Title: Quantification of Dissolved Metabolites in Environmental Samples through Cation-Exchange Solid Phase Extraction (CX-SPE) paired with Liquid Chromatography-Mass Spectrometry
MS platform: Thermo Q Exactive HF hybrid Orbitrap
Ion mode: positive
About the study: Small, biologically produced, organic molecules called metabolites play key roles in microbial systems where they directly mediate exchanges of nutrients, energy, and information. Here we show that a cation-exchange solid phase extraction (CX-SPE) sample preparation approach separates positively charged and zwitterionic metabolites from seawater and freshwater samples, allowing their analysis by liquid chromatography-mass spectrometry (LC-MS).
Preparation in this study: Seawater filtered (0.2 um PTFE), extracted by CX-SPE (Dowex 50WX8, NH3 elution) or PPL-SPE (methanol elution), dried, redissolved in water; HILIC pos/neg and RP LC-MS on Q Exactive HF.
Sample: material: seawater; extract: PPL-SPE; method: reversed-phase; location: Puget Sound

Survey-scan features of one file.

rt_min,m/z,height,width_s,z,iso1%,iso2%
4.38,188.564,3.3e5,12,-,-,-
4.38,165.091,1.7e5,7,-,-,-
4.38,206.082,1.4e5,4,-,-,-
4.38,127.112,6.1e4,8,-,-,-
4.38,288.181,1.5e5,4,-,-,-
4.38,246.134,1.4e5,3,-,-,-
4.38,211.097,7.8e4,7,-,-,-
4.39,335.124,4.4e5,3,1,16,-
4.39,185.117,1.2e5,2,-,-,-
4.39,142.086,1.2e5,3,-,-,-
4.39,352.151,1.1e5,3,-,-,-
4.39,248.579,9.9e4,2,-,-,-
4.39,227.983,7.6e4,210,-,-,-
4.42,239.128,1.1e5,16,-,-,-
4.42,272.186,1.3e5,3,-,-,-
4.42,178.159,8.2e4,7,-,-,-
4.42,209.118,7.3e4,34,-,-,-
4.43,284.186,7.5e4,4,-,-,-
4.45,322.186,1.1e5,3,-,-,-
4.46,230.175,4.5e5,4,1,12,-
4.46,185.117,3.3e5,5,1,12,-
4.46,159.117,7.8e4,3,-,-,-
4.47,202.144,3.3e5,4,1,13,-
4.47,177.128,3.2e5,4,1,14,-
4.47,149.096,2.0e5,4,-,-,-
4.47,280.176,1.4e5,3,-,-,-
4.47,207.099,1.3e5,3,-,-,-
4.47,263.149,9.5e4,3,-,-,-
4.47,285.131,9.4e4,3,-,-,-
4.47,308.207,8.1e4,3,-,-,-
4.47,291.134,6.9e4,4,-,-,-
4.47,125.096,2.3e5,6,-,-,-
4.47,133.101,9.1e4,7,-,-,-
4.48,105.034,1.8e5,4,-,-,-
4.49,301.191,3.4e5,3,-,-,-
4.49,188.564,2.8e5,4,-,-,-
4.49,143.107,2.3e5,6,-,-,-
4.49,414.176,8.2e4,102,-,-,-
4.49,232.191,6.9e4,4,-,-,-
4.49,342.192,7.9e4,11,-,-,-
4.49,383.134,7.4e4,42,-,-,-
4.51,276.181,6.2e4,5,-,-,-
4.51,503.307,3.0e5,3,1,30,-
4.51,267.123,6.2e4,117,-,-,-
4.52,548.365,2.2e5,3,1,26,-
4.52,164.107,1.2e5,5,-,-,-
4.52,525.289,4.3e5,3,1,28,-
4.52,344.207,9.1e4,18,-,-,-
4.52,232.170,7.4e4,4,-,-,-
4.53,151.112,1.1e5,8,-,-,-
4.53,237.110,7.3e4,3,-,-,-
4.53,260.186,1.7e5,3,-,-,-
4.53,213.112,1.2e5,5,-,-,-
4.53,258.170,1.1e5,4,-,-,-
4.55,188.564,3.3e5,7,-,-,-
4.55,446.297,2.5e5,4,1,24,-
4.55,173.117,3.4e5,4,1,14,-
4.55,147.062,2.7e5,3,-,-,-
4.55,218.175,1.6e5,4,-,-,-
4.55,274.165,1.4e5,4,-,-,-
4.55,252.091,1.4e5,3,-,-,-
4.55,287.160,7.4e4,3,-,-,-
4.55,190.144,7.3e4,3,-,-,-
4.56,264.085,6.5e4,2,-,-,-
4.56,167.576,1.3e5,4,-,-,-
4.56,451.252,6.8e4,4,-,-,-
4.57,139.075,7.7e4,11,-,-,-
4.58,517.286,8.2e4,2,-,-,-
4.58,539.268,6.0e4,4,-,-,-
4.59,131.049,9.3e4,4,-,-,-
4.59,344.255,7.2e4,7,-,-,-
4.60,274.202,2.4e5,3,-,-,-
4.62,110.522,2.3e5,18,-,-,-
4.62,385.318,1.3e5,3,-,-,-
4.62,229.144,7.7e4,4,-,-,-
4.62,296.171,7.3e4,3,-,-,-
4.62,340.260,4.7e5,3,1,19,-
4.62,430.265,3.3e5,3,1,18,-
4.63,260.151,6.0e4,11,-,-,-
4.63,207.138,2.6e5,4,1,15,-
4.63,435.221,1.0e5,3,-,-,-
4.63,362.242,7.0e4,3,-,-,-
4.64,276.145,2.6e5,3,-,-,-
4.64,123.046,6.0e4,11,-,-,-
4.65,304.176,3.7e5,4,1,14,-
4.65,139.112,2.6e5,3,-,-,-
4.65,281.100,7.1e4,3,-,-,-
4.65,157.122,2.0e5,4,-,-,-
4.65,548.292,1.7e5,2,-,-,-
4.65,257.139,8.9e4,10,-,-,-
4.65,241.107,8.8e4,4,-,-,-
4.66,302.197,4.4e5,5,1,15,-
4.66,274.165,3.3e5,5,1,14,-
4.66,221.117,9.5e4,7,-,-,-
4.68,188.564,2.9e5,5,-,-,-
4.68,165.128,7.8e4,4,-,-,-
4.68,246.207,1.3e5,4,-,-,-
4.68,147.117,6.0e4,5,-,-,-
4.69,110.522,2.2e5,4,-,-,-
4.69,183.138,1.0e5,5,-,-,-
